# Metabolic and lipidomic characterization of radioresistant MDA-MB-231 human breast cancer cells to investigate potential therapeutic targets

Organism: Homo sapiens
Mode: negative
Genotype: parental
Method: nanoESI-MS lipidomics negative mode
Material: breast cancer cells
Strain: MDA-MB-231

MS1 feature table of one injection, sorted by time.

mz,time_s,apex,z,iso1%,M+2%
790.6,38,3.7e3,-,-,-
557.7,38,3.2e3,-,-,-
639.2,38,2.9e3,-,-,-
870.5,38,2.6e3,-,-,-
623.4,38,2.4e3,-,-,-
1036.4,38,2.2e3,-,-,-
606.8,39,4.6e3,-,-,-
533.1,39,3.6e3,-,-,-
1012.6,39,3.1e3,1,65,-
837.6,39,3.1e3,-,-,-
862.6,39,2.9e3,-,-,-
816.5,39,2.6e3,-,-,-
533.5,39,2.4e3,-,-,-
807.8,39,5.9e3,1,74,-
789.1,39,4.4e3,-,-,-
549.1,39,3.3e3,-,-,-
597.4,39,2.7e3,-,-,-
777.5,39,2.3e3,-,-,-
834.4,39,3.9e3,-,-,-
592.5,39,3.7e3,-,-,-
762.4,39,3.6e3,1,41,-
511.7,39,3.5e3,-,-,-
614.0,39,3.4e3,-,-,-
790.4,39,4.4e3,-,-,-
590.1,39,4.0e3,-,-,-
784.1,39,3.9e3,-,-,-
593.6,39,3.8e3,-,-,-
581.3,39,2.9e3,-,-,-
820.5,39,2.3e3,-,-,-
1087.8,39,2.3e3,-,-,-
559.3,39,5.7e3,-,-,-
887.8,39,4.9e3,-,-,-
510.4,39,3.5e3,-,-,-
764.5,39,2.3e3,-,-,-
883.7,39,2.5e3,-,-,-
806.4,39,3.4e3,-,-,-
776.5,39,3.2e3,-,-,-
750.5,39,2.5e3,-,-,-
732.4,39,2.4e3,-,-,-
605.0,39,2.3e3,-,-,-
785.3,39,5.8e3,-,-,-
511.0,39,5.6e3,-,-,-
886.6,39,5.1e3,-,-,-
560.1,39,4.6e3,-,-,-
538.6,39,4.5e3,-,-,-
810.3,39,3.7e3,-,-,-
581.8,39,3.6e3,-,-,-
567.7,39,3.1e3,-,-,-
614.4,39,2.9e3,-,-,-
859.6,39,2.4e3,-,-,-
789.2,40,4.9e3,-,-,-
592.1,40,4.2e3,-,-,-
783.8,40,4.1e3,-,-,-
806.8,40,3.9e3,-,-,-
835.4,40,3.8e3,-,-,-
532.8,40,2.6e3,-,-,-
1014.2,40,2.5e3,-,-,-
884.6,40,2.3e3,-,-,-
872.6,40,2.2e3,-,-,-
568.2,40,5.7e3,-,-,-
549.0,40,2.9e3,-,-,-
834.0,40,2.7e3,-,-,-
791.5,40,2.3e3,-,-,-
623.2,40,2.3e3,-,-,-
599.2,40,2.1e3,-,-,-
807.4,40,4.9e3,-,-,-
836.6,40,4.8e3,-,-,-
558.4,40,4.5e3,-,-,-
864.6,40,3.9e3,-,-,-
746.6,40,2.6e3,-,-,-
551.1,40,3.3e3,-,-,-
722.6,40,2.8e3,-,-,-
633.5,40,2.7e3,-,-,-
836.2,40,3.2e3,-,-,-
639.9,40,3.2e3,-,-,-
630.9,40,2.9e3,-,-,-
1038.5,40,2.9e3,1,92,-
716.5,40,2.6e3,1,57,-
886.6,40,5.8e3,-,-,-
820.5,40,2.5e3,-,-,-
777.5,40,2.5e3,-,-,-
552.6,40,2.3e3,-,-,-
984.6,40,2.2e3,-,-,-
785.3,40,6.3e3,-,-,-
538.0,40,5.3e3,-,-,-
558.0,40,4.7e3,-,-,-
597.2,40,3.4e3,-,-,-
590.0,40,3.4e3,-,-,-
887.2,40,3.3e3,-,-,-
719.6,40,3.1e3,-,-,-
590.6,40,3.0e3,-,-,-
844.5,40,2.7e3,-,-,-
616.1,40,5.7e3,-,-,-
761.1,40,5.5e3,-,-,-
576.1,40,3.5e3,-,-,-
615.2,40,3.2e3,-,-,-
593.0,40,3.1e3,-,-,-
805.9,40,2.9e3,-,-,-
831.2,40,2.5e3,-,-,-
842.4,40,2.5e3,-,-,-
811.4,40,2.3e3,-,-,-
642.0,40,2.2e3,-,-,-
784.8,41,3.8e3,-,-,-
783.5,41,3.2e3,-,-,-
510.2,41,2.7e3,-,-,-
790.1,41,2.5e3,-,-,-
620.1,41,2.3e3,-,-,-
598.6,41,2.1e3,-,-,-
578.1,41,4.8e3,-,-,-
576.2,41,3.5e3,-,-,-
774.7,41,2.6e3,-,-,-
758.2,41,4.2e3,-,-,-
633.0,41,3.1e3,-,-,-
720.6,41,2.2e3,-,-,-
789.3,41,5.6e3,-,-,-
1062.5,41,2.8e3,1,80,-
621.6,41,2.1e3,-,-,-
913.6,41,2.1e3,-,-,-
748.6,41,4.8e3,-,-,-
861.6,41,4.5e3,-,-,-
836.7,41,3.9e3,-,-,-
805.5,41,3.6e3,-,-,-
533.0,41,2.8e3,-,-,-
570.2,41,2.6e3,-,-,-
569.1,41,2.4e3,-,-,-
621.0,41,2.2e3,-,-,-
534.1,41,4.2e3,-,-,-
552.3,41,3.1e3,1,58,-
576.9,41,2.9e3,-,-,-
863.6,41,5.3e3,-,-,-
776.6,41,3.3e3,-,-,-
1012.5,41,2.6e3,-,-,-
596.4,41,5.9e3,-,-,-
595.2,41,5.6e3,-,-,-
757.6,41,3.8e3,-,-,-
614.1,41,3.3e3,-,-,-
889.7,41,3.0e3,-,-,-
1066.4,41,2.6e3,-,-,-
618.5,41,2.2e3,-,-,-
539.2,42,6.1e3,-,-,-
718.6,42,4.2e3,-,-,-
511.5,42,3.9e3,-,-,-
508.4,42,3.2e3,-,-,-
549.1,42,3.1e3,-,-,-
831.8,42,2.9e3,-,-,-
581.0,42,2.8e3,-,-,-
578.9,42,2.3e3,-,-,-
817.8,42,2.3e3,-,-,-
1090.5,42,2.1e3,-,-,-
613.1,42,3.9e3,-,-,-
550.2,42,3.6e3,-,-,-
591.1,42,3.1e3,-,-,-
579.3,42,2.8e3,-,-,-
626.2,42,2.4e3,-,-,-
511.0,42,5.7e3,-,-,-
818.5,42,4.7e3,-,-,-
809.6,42,3.7e3,-,-,-
1040.5,42,3.1e3,-,-,-
1065.3,42,2.5e3,-,-,-
744.6,42,2.3e3,-,-,-
1014.5,42,2.2e3,-,-,-
773.7,42,3.5e3,-,-,-
775.6,42,3.5e3,-,-,-
750.5,42,2.8e3,-,-,-
790.0,42,2.6e3,-,-,-
641.1,42,2.4e3,-,-,-
766.5,42,2.4e3,-,-,-
883.6,42,2.3e3,-,-,-
591.7,42,2.3e3,-,-,-
757.2,42,2.2e3,-,-,-
1062.2,42,2.1e3,-,-,-
835.6,42,5.1e3,-,-,-
534.2,42,5.0e3,-,-,-
539.4,42,4.5e3,-,-,-
783.8,42,3.2e3,-,-,-
813.5,42,2.4e3,1,74,-
633.3,42,2.2e3,-,-,-
785.1,42,5.1e3,-,-,-
758.0,42,4.5e3,-,-,-
540.1,42,3.7e3,-,-,-
819.4,42,3.1e3,-,-,-
631.3,42,3.0e3,-,-,-
618.0,42,3.0e3,-,-,-
1039.5,42,2.4e3,-,-,-
865.5,42,2.2e3,-,-,-
792.7,42,2.1e3,-,-,-
812.5,42,2.9e3,-,-,-
612.1,42,5.1e3,-,-,-
834.6,42,4.4e3,-,-,-
558.1,42,3.8e3,-,-,-
510.5,42,3.5e3,-,-,-
614.1,42,2.9e3,-,-,-
804.5,42,2.4e3,-,-,-
718.7,43,4.8e3,1,62,-
1041.6,43,2.8e3,-,-,-
816.5,43,2.8e3,-,-,-
1064.8,43,2.7e3,-,-,-
551.6,43,2.5e3,-,-,-
592.7,43,2.3e3,-,-,-
1061.5,43,2.2e3,-,-,-
